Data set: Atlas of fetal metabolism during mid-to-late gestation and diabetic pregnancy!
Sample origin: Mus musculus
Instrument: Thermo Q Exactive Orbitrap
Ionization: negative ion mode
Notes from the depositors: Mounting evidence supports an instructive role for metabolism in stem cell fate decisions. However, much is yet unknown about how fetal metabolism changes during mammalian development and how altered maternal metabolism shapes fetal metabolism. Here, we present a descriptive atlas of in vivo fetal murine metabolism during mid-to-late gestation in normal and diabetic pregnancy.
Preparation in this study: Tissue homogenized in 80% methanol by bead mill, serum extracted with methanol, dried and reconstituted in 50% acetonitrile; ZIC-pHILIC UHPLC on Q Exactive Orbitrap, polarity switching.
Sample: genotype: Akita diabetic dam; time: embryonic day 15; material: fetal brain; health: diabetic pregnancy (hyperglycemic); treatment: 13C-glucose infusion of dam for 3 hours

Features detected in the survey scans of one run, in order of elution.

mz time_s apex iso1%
290.966 513 7.1e4 -
373.026 513 6.8e4 -
448.001 513 6.4e4 -
161.007 513 5.5e4 -
286.031 513 5.5e4 -
117.031 513 4.6e4 -
360.013 513 4.2e4 -
426.115 513 4.2e4 -
212.505 513 3.7e4 -
404.057 513 3.5e4 -
209.996 513 3.2e4 -
503.996 513 3.2e4 -
182.950 513 2.9e4 -
339.054 513 2.8e4 -
91.029 513 1.7e4 -
178.070 513 1.6e4 -
84.007 516 2.2e5 -
243.026 516 2.1e5 -
492.063 516 1.6e5 -
146.026 516 9.2e4 -
202.070 516 7.4e4 -
464.044 516 6.6e4 -
447.987 516 5.4e4 -
192.012 516 5.0e4 -
429.029 516 5.0e4 -
147.008 516 4.8e4 -
769.070 516 4.5e4 -
514.047 516 3.9e4 -
336.037 516 2.3e4 -
113.053 516 2.2e4 -
350.047 516 2.0e4 -
247.063 516 1.9e4 -
103.013 516 1.4e4 -
115.048 519 1.6e5 -
398.127 519 1.2e5 -
567.037 519 1.2e5 -
193.026 519 1.1e5 -
708.055 519 8.9e4 -
260.087 519 7.2e4 -
849.074 519 6.6e4 -
633.081 519 6.1e4 -
140.024 519 5.8e4 -
888.107 519 5.3e4 -
139.965 519 4.5e4 -
179.995 519 3.2e4 -
539.145 519 3.2e4 -
94.991 519 3.1e4 -
332.037 519 3.0e4 -
129.037 519 2.3e4 -
205.158 519 1.8e4 -
136.989 519 1.6e4 -
219.976 522 1.4e5 -
467.087 522 9.1e4 -
233.076 522 8.0e4 -
323.075 522 7.3e4 -
240.016 522 6.1e4 -
331.034 522 3.9e4 -
172.023 522 3.8e4 -
990.092 522 2.8e4 -
318.985 522 2.6e4 -
308.152 522 2.2e4 -
605.111 522 2.1e4 -
324.993 522 1.7e4 -
308.060 522 1.7e4 -
241.958 522 1.6e4 -
269.247 522 1.5e4 -
563.065 525 2.2e5 -
845.102 525 1.8e5 -
167.995 525 1.3e5 -
141.007 525 1.2e5 -
351.097 525 1.2e5 -
340.995 525 1.2e5 -
140.033 525 1.1e5 -
139.999 525 1.0e5 -
585.048 525 1.0e5 -
295.079 525 9.4e4 -
140.021 525 7.8e4 -
726.065 525 7.3e4 -
180.002 525 6.8e4 -
139.996 525 6.5e4 -
201.050 525 6.1e4 -
223.992 525 5.5e4 -
867.082 525 5.4e4 -
276.082 525 5.0e4 -
140.054 525 4.7e4 -
179.990 525 4.4e4 -
195.967 525 3.8e4 -
448.167 525 3.5e4 -
464.093 525 3.4e4 -
317.144 525 3.1e4 -
464.002 525 2.9e4 -
454.568 525 2.6e4 -
492.115 525 2.1e4 -
201.984 525 2.0e4 -
219.060 528 1.5e5 -
407.104 528 1.1e5 -
217.987 528 1.1e5 -
303.092 528 9.2e4 -
163.023 528 8.8e4 -
190.034 528 8.6e4 -
140.001 528 5.7e4 -
231.025 528 3.6e4 -
182.007 528 2.8e4 -
318.975 528 2.5e4 -
78.950 528 2.4e4 -
127.074 528 2.0e4 -
379.005 531 2.1e5 -
221.058 531 1.9e5 -
400.987 531 1.3e5 -
246.071 531 8.0e4 -
302.062 531 7.4e4 -
274.139 531 5.4e4 -
448.110 531 4.9e4 -
229.010 534 2.0e5 -
259.969 534 1.7e5 -
364.062 534 1.4e5 -
476.981 534 9.9e4 -
297.953 534 9.9e4 -
400.039 534 7.1e4 -
498.964 534 7.0e4 -
283.022 534 3.8e4 -
210.032 534 3.2e4 -
357.945 538 1.7e5 -
287.993 538 1.6e5 -
103.002 538 1.3e5 -
291.010 538 1.2e5 -
574.957 538 1.0e5 -
217.044 538 8.7e4 -
179.044 538 7.3e4 -
96.977 538 6.9e4 -
420.019 538 6.1e4 -
117.007 538 5.7e4 -
194.995 538 4.8e4 -
342.055 538 4.1e4 -
445.015 538 3.7e4 -
210.006 538 3.6e4 -
96.962 538 3.3e4 -
96.981 538 3.2e4 -
210.015 538 3.2e4 -
280.011 541 2.1e5 -
433.939 541 1.4e5 -
326.986 541 1.3e5 -
531.915 541 1.2e5 -
203.065 541 1.0e5 -
122.905 541 1.0e5 -
455.921 541 1.0e5 -
431.033 541 7.7e4 -
336.868 541 6.9e4 -
395.998 541 6.5e4 -
262.001 541 6.1e4 -
139.005 541 5.2e4 -
629.892 541 4.8e4 -
503.158 541 4.5e4 -
96.955 541 4.5e4 -
208.026 541 4.5e4 -
335.099 541 4.3e4 -
651.874 541 4.1e4 -
220.882 544 2.2e5 -
179.081 544 2.1e5 -
158.923 544 1.7e5 -
132.971 544 1.6e5 -
512.819 544 1.6e5 -
105.017 544 1.6e5 -
98.972 544 1.5e5 -
135.943 544 1.4e5 -
179.026 544 1.1e5 -
397.076 544 1.1e5 -
132.991 544 1.1e5 -
523.995 544 1.0e5 -
178.938 544 1.0e5 -
179.047 544 9.7e4 -
355.008 544 9.2e4 -
261.036 544 9.2e4 -
318.858 544 5.6e4 -
311.167 544 5.3e4 -
366.106 544 5.1e4 -
268.981 544 5.1e4 -
610.795 544 4.8e4 -
137.938 544 4.6e4 -
359.013 544 4.5e4 -
182.995 544 4.4e4 -
219.034 544 4.2e4 -
379.066 544 3.8e4 -
382.992 544 3.7e4 -
280.033 544 3.5e4 -
221.982 544 3.5e4 -
179.070 544 3.4e4 -
325.182 544 3.3e4 -
179.039 544 2.7e4 -
367.102 547 2.1e5 -
363.017 547 2.0e5 -
352.887 547 1.9e5 -
194.935 547 1.8e5 -
96.957 547 1.7e5 -
192.049 547 1.5e5 -
560.136 547 1.5e5 -
194.952 547 1.2e5 -
201.036 547 1.2e5 -
362.011 547 1.1e5 -
284.020 547 1.1e5 -
